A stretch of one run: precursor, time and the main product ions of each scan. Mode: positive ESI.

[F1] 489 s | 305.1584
  101.0349	9
  170.0181	119
  305.1580	1000

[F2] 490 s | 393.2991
  109.1005	93
  121.0995	68
  137.1298	62
  149.0181	56
  149.0472	63
  158.1002	56
  159.1203	61
  175.1529	61
  184.8878	56
  210.1835	65
  243.2133	60
  323.2173	60
  353.2378	62
  370.2513	56
  391.1965	77
  391.3070	72
  391.3390	62
  393.2967	1000

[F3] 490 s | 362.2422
  98.9176	55
  99.1137	70
  149.0228	292
  149.1371	77
  158.9634	143
  226.9513	116
  275.2543	56
  294.9433	64
  320.7033	83
  345.2341	45
  358.9537	13
  359.0857	38
  362.2393	1000

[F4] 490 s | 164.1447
  94.1198	173
  122.0606	116
  135.1028	108
  149.1177	103
  164.1453	1000

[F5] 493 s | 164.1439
  155.0892	88
  164.1442	1000

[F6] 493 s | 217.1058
  82.9484	89
  158.9572	120
  217.1051	1000

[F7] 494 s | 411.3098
  85.0635	36
  95.0818	40
  135.1212	45
  159.1152	40
  170.1451	39
  172.7981	43
  196.2078	34
  198.1853	40
  278.2437	34
  302.1540	45
  326.3051	38
  338.3450	34
  349.3246	39
  371.1629	79
  376.3143	200
  385.3444	34
  409.2703	36
  411.3097	1000

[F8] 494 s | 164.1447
  82.9421	91
  105.0693	107
  124.0719	91
  135.1027	84
  149.1233	107
  164.1432	1000

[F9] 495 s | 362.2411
  90.9804	86
  137.1320	88
  149.0199	76
  158.9630	143
  226.9522	198
  227.9628	75
  230.0620	65
  232.7382	65
  243.1012	19
  268.2658	92
  268.2984	78
  360.1155	33
  360.3202	67
  360.3273	78
  362.2433	1000

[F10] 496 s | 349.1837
  107.0862	107
  141.9940	61
  155.0990	77
  165.1614	78
  263.0789	83
  280.2556	69
  297.2305	78
  297.8450	93
  305.1537	63
  306.1592	78
  307.3095	46
  309.1858	77
  331.1654	84
  347.1741	67
  347.2519	55
  349.1858	1000

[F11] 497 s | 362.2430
  90.9757	112
  149.0251	65
  158.9645	131
  226.9560	138
  227.2422	33
  292.9332	90
  294.9224	72
  317.2161	44
  320.2220	16
  344.2212	46
  345.2115	38
  346.2587	49
  357.8794	15
  358.3125	25
  360.3275	114
  362.2398	1000

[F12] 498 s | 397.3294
  125.0982	81
  133.1068	110
  135.1189	83
  149.1322	90
  177.9877	110
  226.9514	96
  238.2203	77
  242.8470	132
  257.2273	126
  303.0681	92
  312.2065	51
  313.7768	35
  329.2309	53
  378.3715	114
  380.4532	96
  395.1892	55
  395.3338	116
  397.3278	1000

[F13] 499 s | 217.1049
  80.9442	70
  90.9742	108
  98.8879	65
  135.0981	113
  175.0817	101
  201.9502	108
  217.1038	1000

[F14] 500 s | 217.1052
  80.9472	178
  90.9763	113
  158.9697	93
  187.1162	65
  212.1588	105
  214.8837	44
  217.1065	1000

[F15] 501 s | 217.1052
  80.9460	176
  90.9742	151
  200.9194	146
  217.1061	1000

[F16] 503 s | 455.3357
  95.0837	66
  127.1118	52
  173.1357	52
  252.8855	38
  321.0631	18
  363.8946	44
  382.2975	24
  385.2975	44
  387.2470	41
  388.2532	60
  388.3623	40
  390.0270	18
  413.2700	125
  452.3367	41
  452.4341	18
  453.3320	50
  453.3659	48
  455.3333	1000

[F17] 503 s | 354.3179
  80.9585	607
  103.0573	365
  113.0764	359
  114.0797	345
  115.0639	414
  121.1037	421
  131.0871	338
  226.9460	524
  243.1261	345
  259.1267	331
  261.2358	359
  275.2639	427
  295.3020	352
  296.2809	331
  313.2914	538
  320.2460	359
  331.3004	614
  354.3161	1000

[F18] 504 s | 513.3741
  109.1016	39
  153.0512	39
  173.1515	42
  204.1822	36
  223.0973	35
  226.9395	37
  243.9773	41
  272.1854	40
  297.2224	37
  384.2320	37
  385.2743	35
  431.7764	32
  462.8867	33
  471.3647	37
  485.3498	43
  510.8477	36
  511.3963	37
  513.3746	1000

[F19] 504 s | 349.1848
  111.1148	86
  127.0131	10
  137.0972	59
  306.2779	99
  316.1008	48
  321.3148	72
  327.8818	67
  333.3242	59
  345.9998	76
  347.1521	99
  349.1830	1000

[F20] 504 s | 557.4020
  111.0812	72
  127.0782	70
  216.9277	106
  226.9485	111
  354.8929	77
  374.9109	70
  524.8611	112
  525.3889	71
  533.6920	70
  540.3655	80
  554.3740	176
  554.8695	243
  554.9973	89
  555.3688	236
  555.4108	73
  555.4235	117
  555.8732	98
  557.4024	1000

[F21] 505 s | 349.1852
  85.0636	110
  97.0658	100
  125.1674	11
  224.1988	72
  225.2102	78
  247.7348	57
  282.8979	93
  309.2040	53
  334.1390	34
  347.1539	133
  347.2861	110
  349.1838	1000

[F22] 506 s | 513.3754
  97.0598	38
  151.1244	42
  177.1126	38
  203.1851	42
  214.1548	51
  228.9947	39
  333.1714	36
  355.2640	36
  377.2071	38
  379.3089	39
  397.2689	39
  430.2722	37
  453.3593	40
  497.2067	37
  510.3553	42
  511.3571	82
  511.4082	41
  513.3737	1000

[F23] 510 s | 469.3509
  187.0414	47
  192.9791	46
  216.1312	46
  243.1667	35
  265.9665	35
  308.9972	38
  309.9425	43
  321.2452	44
  336.9201	44
  339.3391	54
  350.3336	43
  403.0857	41
  423.4018	38
  438.2809	42
  464.2665	35
  467.3140	48
  467.3654	94
  469.3504	1000

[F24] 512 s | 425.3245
  95.0876	45
  97.0774	47
  111.0854	50
  125.0625	45
  125.1004	39
  218.9078	40
  229.1935	36
  245.1879	51
  267.2677	55
  311.2646	50
  357.1570	42
  359.2023	40
  385.1569	38
  407.3695	41
  408.3488	42
  423.1967	63
  423.3297	49
  425.3232	1000

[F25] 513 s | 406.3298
  87.0388	116
  149.0543	152
  173.1304	146
  245.2284	185
  268.1844	143
  269.2283	146
  281.7737	92
  330.1738	134
  337.1025	131
  349.2687	101
  360.3262	613
  361.3226	188
  363.6934	128
  365.2930	217
  366.2941	155
  379.2002	89
  393.3474	107
  406.3310	1000

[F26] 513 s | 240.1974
  125.0981	324
  137.1320	240
  153.1643	391
  158.9710	302
  170.9689	240
  181.1613	89
  240.1976	1000

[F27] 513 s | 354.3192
  87.0258	487
  99.0646	459
  101.0448	478
  113.0759	901
  117.0707	549
  131.0893	775
  147.0782	559
  170.1528	532
  226.9453	459
  303.2480	496
  315.2837	559
  321.2663	469
  324.1873	532
  331.2972	1000
  332.3062	775
  333.3130	640
  352.2729	522
  354.3185	901

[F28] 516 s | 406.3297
  135.0080	121
  274.0999	134
  277.2954	89
  312.0486	160
  314.2532	155
  336.9313	129
  350.0322	113
  360.3228	451
  360.3730	123
  361.3261	118
  362.3441	94
  363.2690	100
  363.3525	105
  366.7100	79
  370.2974	123
  389.3558	136
  404.3256	110
  406.3296	1000

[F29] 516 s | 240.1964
  90.9790	258
  97.1011	191
  152.1048	40
  158.9673	194
  181.1614	301
  198.1111	97
  222.1799	161
  240.1963	1000

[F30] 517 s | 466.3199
  85.1021	171
  89.0576	114
  95.0527	127
  95.0857	142
  98.9829	155
  105.0754	117
  158.9647	155
  167.1086	124
  226.9665	111
  329.2490	145
  330.2481	168
  360.2141	114
  362.9236	104
  407.3202	130
  409.2464	153
  464.1421	124
  464.3179	119
  466.3186	1000

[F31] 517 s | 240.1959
  90.9742	117
  91.0558	139
  133.0816	188
  153.1645	120
  181.1520	122
  182.1566	106
  199.0813	163
  240.1928	1000

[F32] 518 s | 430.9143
  90.9802	160
  158.9677	314
  226.9516	1000
  227.9540	154
  271.2373	106
  294.9500	144
  297.3337	141
  303.2240	125
  351.2169	133
  362.9236	114
  386.2946	133
  387.2535	106
  388.3309	120
  391.1995	133
  428.3101	114
  429.2574	104
  429.3264	96
  429.3651	96

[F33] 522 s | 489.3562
  102.1300	243
  129.9865	182
  158.9682	190
  172.1211	243
  173.1148	338
  184.8903	202
  207.0988	232
  226.9545	262
  233.1147	361
  233.1848	186
  234.1250	194
  294.9418	202
  336.9235	232
  378.8399	186
  486.5253	213
  487.3238	418
  487.3496	243
  489.3546	1000

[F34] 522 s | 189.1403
  90.9779	91
  101.9672	114
  108.9000	87
  147.9315	96
  149.1198	100
  149.9279	128
  165.9399	103
  184.1118	119
  189.1377	1000

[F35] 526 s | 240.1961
  121.1236	201
  123.1206	266
  125.0961	182
  137.1346	157
  181.1589	139
  230.7965	288
  240.1971	1000

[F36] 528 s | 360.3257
  90.9749	173
  93.8688	32
  120.9702	72
  158.9628	122
  176.9669	60
  226.9528	145
  242.9958	68
  301.2137	77
  358.3634	46
  360.3239	1000

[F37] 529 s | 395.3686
  97.0989	179
  109.1140	187
  118.0742	154
  125.1337	148
  148.1228	159
  157.1031	142
  158.9614	156
  161.1298	196
  187.1405	148
  207.2105	207
  227.1762	154
  233.2243	165
  241.2059	148
  285.2252	142
  301.2862	151
  393.2106	1000
  393.2910	346
  395.3643	687

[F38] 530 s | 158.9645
  90.9765	1000
  99.0560	151
  158.9619	84

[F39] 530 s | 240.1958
  86.0981	165
  105.0691	195
  127.1453	111
  139.9899	189
  165.1664	111
  181.1577	249
  183.1704	165
  222.1764	148
  240.1963	1000

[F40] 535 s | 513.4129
  106.9504	22
  125.0581	23
  128.9539	19
  142.9385	144
  144.9453	34
  226.9442	23
  249.9163	33
  330.0584	19
  343.9151	22
  362.9312	20
  445.3044	19
  487.8127	20
  510.3484	19
  510.3995	20
  511.2806	36
  511.4326	23
  511.8152	19
  513.4109	1000

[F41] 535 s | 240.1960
  123.1145	138
  125.0915	111
  181.1558	233
  198.9971	84
  212.1356	201
  218.0372	87
  223.1835	119
  234.9967	16
  240.1959	1000

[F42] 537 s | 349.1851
  133.0977	36
  181.8613	15
  186.9829	55
  282.9010	30
  304.2613	23
  308.9029	28
  321.3095	31
  347.1486	32
  347.2469	39
  347.3303	29
  349.1838	1000

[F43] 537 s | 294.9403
  90.9792	182
  92.9764	108
  106.0693	208
  158.9614	1000
  159.0124	108
  160.1009	81
  160.9684	274
  168.1574	239
  211.7706	124
  226.8556	243
  226.9504	876
  227.0835	124
  228.2276	54
  230.2555	66
  271.0932	158
  275.1552	131
  293.2061	232

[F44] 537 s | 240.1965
  142.1270	99
  163.1472	154
  164.1503	136
  224.1241	87
  240.1972	1000

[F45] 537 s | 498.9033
  158.9674	274
  184.0526	154
  226.9519	1000
  227.9541	167
  273.1780	223
  281.9311	173
  294.9570	280
  362.9255	343
  429.3029	164
  432.0743	164
  433.3412	179
  434.7177	195
  478.6562	154
  487.4349	201
  496.3350	164
  496.4131	280
  497.3181	151
  497.3843	336

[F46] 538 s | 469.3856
  129.9957	24
  200.9504	55
  226.9558	24
  265.9673	53
  296.0929	28
  311.2931	25
  331.8907	25
  357.8574	27
  387.9394	20
  390.8573	31
  401.3092	24
  401.9280	24
  427.2963	20
  436.1339	34
  452.3712	25
  467.3078	24
  467.3895	21
  469.3860	1000

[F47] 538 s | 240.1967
  90.9780	190
  125.0983	180
  152.0999	85
  163.1472	125
  181.1553	159
  211.1339	203
  223.1183	176
  223.2223	183
  240.1967	1000

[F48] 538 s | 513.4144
  142.9411	229
  184.8917	74
  202.1286	58
  226.9518	53
  240.9065	58
  310.8438	58
  329.2998	60
  375.8983	64
  423.3692	67
  446.8262	62
  451.3728	53
  465.3695	64
  475.4657	59
  507.6996	72
  510.8570	66
  511.2785	55
  511.3900	103
  513.4103	1000

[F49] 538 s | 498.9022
  90.9791	315
  121.0623	140
  158.9649	810
  215.0705	146
  223.1212	167
  226.9535	1000
  238.9890	134
  294.9536	250
  299.2726	149
  304.1988	164
  362.9335	241
  430.9375	170
  434.3112	140
  439.3526	143
  441.3447	137
  478.6563	196
  496.8656	176
  497.3561	241

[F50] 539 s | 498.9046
  90.9752	226
  158.9644	313
  169.0851	189
  226.9524	1000
  227.1375	243
  232.9086	226
  255.2364	251
  291.2023	193
  321.1097	202
  362.9365	457
  363.9383	202
  430.3674	202
  461.2269	193
  465.3533	226
  466.3401	271
  475.3397	280
  497.3293	214
  497.3813	420

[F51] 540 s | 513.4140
  118.0873	132
  142.9405	120
  182.8880	140
  226.9395	135
  242.9247	125
  243.9463	137
  293.2231	173
  294.9637	117
  378.9138	125
  443.3048	127
  480.3296	176
  511.2647	226
  511.3382	211
  511.3978	142
  511.4867	137
  511.5813	206
  511.8559	155
  513.4155	1000

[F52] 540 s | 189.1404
  93.9171	15
  97.9678	133
  145.9582	15
  147.0422	128
  147.9326	225
  149.1195	212
  160.0984	130
  160.1488	133
  166.8874	33
  189.1384	1000

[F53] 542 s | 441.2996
  90.9742	97
  158.9622	166
  280.2693	60
  299.2758	76
  315.1653	84
  320.2543	60
  340.2563	62
  351.3363	73
  358.1584	34
  385.3564	62
  405.2663	42
  410.3866	44
  422.3950	57
  425.4477	60
  439.2174	36
  439.3691	78
  439.5068	45
  441.2979	1000

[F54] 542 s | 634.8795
  226.9519	1000
  228.9491	192
  244.2385	192
  251.0944	186
  291.1547	186
  362.9261	257
  369.3709	214
  430.9179	463
  576.4369	206
  590.4980	183
  598.6459	183
  610.0798	217
  610.1830	217
  620.3820	180
  631.4184	246
  632.6513	177
  632.8015	240
  632.9182	337

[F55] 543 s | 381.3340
  90.9761	184
  106.9526	262
  123.1161	313
  158.9496	268
  182.0197	207
  226.9545	268
  242.1126	218
  272.0311	313
  313.0370	212
  321.3094	190
  338.3383	291
  338.3866	173
  348.2952	179
  354.3195	307
  365.3162	207
  379.2587	173
  379.3284	235
  381.3394	1000

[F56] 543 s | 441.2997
  206.8926	43
  226.9514	46
  264.1841	47
  304.9209	52
  315.1573	83
  316.1630	87
  317.1631	45
  340.6637	55
  353.1851	94
  376.3185	39
  379.3631	44
  390.2079	59
  405.3542	40
  424.4423	45
  426.3675	59
  439.3229	40
  439.3629	35
  441.2991	1000

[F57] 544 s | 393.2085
  90.9779	260
  120.9921	256
  149.0252	169
  164.1119	24
  167.0364	220
  167.1445	181
  183.1948	67
  226.9480	303
  257.1187	126
  265.9728	169
  325.2023	181
  333.2477	177
  386.1222	154
  391.1638	146
  391.2465	51
  393.2129	1000

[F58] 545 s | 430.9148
  90.9753	328
  111.1210	164
  135.0702	185
  135.1072	167
  149.0640	209
  158.9653	347
  169.0952	201
  183.1193	138
  191.1420	201
  211.1422	143
  226.9528	839
  290.2280	146
  311.3015	304
  362.9299	222
  393.3382	148
  411.3715	140
  429.3311	151
  429.3651	1000

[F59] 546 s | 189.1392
  80.9459	106
  106.9099	88
  130.9594	86
  147.9242	58
  149.1189	213
  149.9271	198
  175.1237	117
  189.1393	1000

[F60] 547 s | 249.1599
  209.1775	271
  249.1579	1000

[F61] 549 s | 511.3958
  142.9392	154
  180.1078	77
  262.8666	93
  266.9675	75
  311.2162	79
  315.0407	87
  334.1391	95
  363.7968	80
  369.2874	83
  442.2933	91
  444.8752	90
  445.3429	117
  469.3670	87
  507.3235	116
  508.4047	95
  509.2035	85
  509.3607	96
  511.3987	1000

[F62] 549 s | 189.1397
  80.9473	197
  102.9646	120
  106.9074	161
  132.0758	141
  147.9332	126
  149.9332	106
  174.1116	167
  175.1031	185
  189.1390	1000

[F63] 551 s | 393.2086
  139.1461	173
  226.9409	250
  250.1713	142
  259.0116	51
  283.1219	99
  331.0825	17
  393.2085	1000

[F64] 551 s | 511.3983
  119.0842	128
  130.0569	130
  142.9425	139
  182.1110	115
  227.8098	104
  241.1474	102
  241.9021	115
  252.8731	119
  302.9989	106
  306.9122	100
  315.1674	97
  350.8180	111
  441.2990	294
  443.3080	95
  446.8345	128
  508.3453	100
  509.3375	157
  511.3979	1000

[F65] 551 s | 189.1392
  76.9848	106
  90.9818	94
  106.9072	85
  119.8957	37
  147.9340	64
  149.1225	108
  155.9803	78
  183.9715	83
  189.1372	1000

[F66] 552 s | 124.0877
  83.0582	84
  105.9565	157
  121.9683	183
  124.0874	1000

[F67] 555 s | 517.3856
  149.1275	164
  158.9698	147
  184.8933	223
  199.1601	161
  233.1142	880
  234.1251	178
  252.8890	205
  261.1429	164
  320.9815	171
  359.8254	154
  362.9087	168
  378.3332	161
  444.3896	164
  459.7793	195
  472.2642	178
  515.3585	154
  515.4030	151
  517.3811	1000

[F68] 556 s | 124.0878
  82.0257	265
  105.9545	132
  119.8630	73
  124.0868	1000

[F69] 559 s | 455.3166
  104.9898	277
  153.1300	268
  179.0727	255
  189.1334	182
  191.8224	64
  226.9485	155
  262.1342	245
  264.7216	159
  371.1785	264
  413.2500	223
  431.2927	173
  449.7039	118
  452.7477	255
  453.3438	205
  453.3874	132
  453.8028	218
  455.3158	1000

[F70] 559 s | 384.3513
  80.9478	293
  111.0833	347
  150.1230	327
  167.1446	240
  181.1588	387
  188.0647	313
  193.7900	267
  216.9219	240
  221.2314	400
  261.0719	227
  310.3210	120
  321.3094	293
  338.3416	1000
  339.3467	387
  349.2950	227
  378.8673	100
  382.3228	260
  382.3967	140

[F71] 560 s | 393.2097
  90.9780	102
  95.0896	75
  158.9672	62
  198.9606	11
  226.9556	139
  265.9568	71
  279.1143	68
  321.7734	11
  348.2915	55
  349.2207	68
  391.2232	77
  391.3098	44
  393.2096	1000

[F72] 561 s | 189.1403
  106.9010	117
  120.9768	161
  121.9749	143
  147.9376	190
  149.1201	238
  149.9378	168
  167.9483	209
  173.1123	220
  189.1376	1000

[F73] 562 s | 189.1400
  121.9791	126
  134.0912	37
  147.9301	112
  147.9556	120
  149.1184	132
  173.1120	129
  173.9247	143
  189.1373	1000

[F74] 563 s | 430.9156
  90.9780	207
  127.1520	100
  158.9642	483
  199.1483	56
  210.0935	60
  215.1400	66
  226.7531	60
  226.9514	1000
  227.9505	57
  228.9461	65
  257.2619	63
  294.9365	254
  311.3006	92
  319.0118	94
  362.9149	77
  428.4363	73
  429.3126	245
  429.3688	68

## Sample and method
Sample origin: Homo sapiens
MS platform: maXis
Method: maXis Impact, ESI positive
Material: phone surface swab
Extract: ethanol-water (1:1)
Time: 4 months after first collection (Time2)
Study: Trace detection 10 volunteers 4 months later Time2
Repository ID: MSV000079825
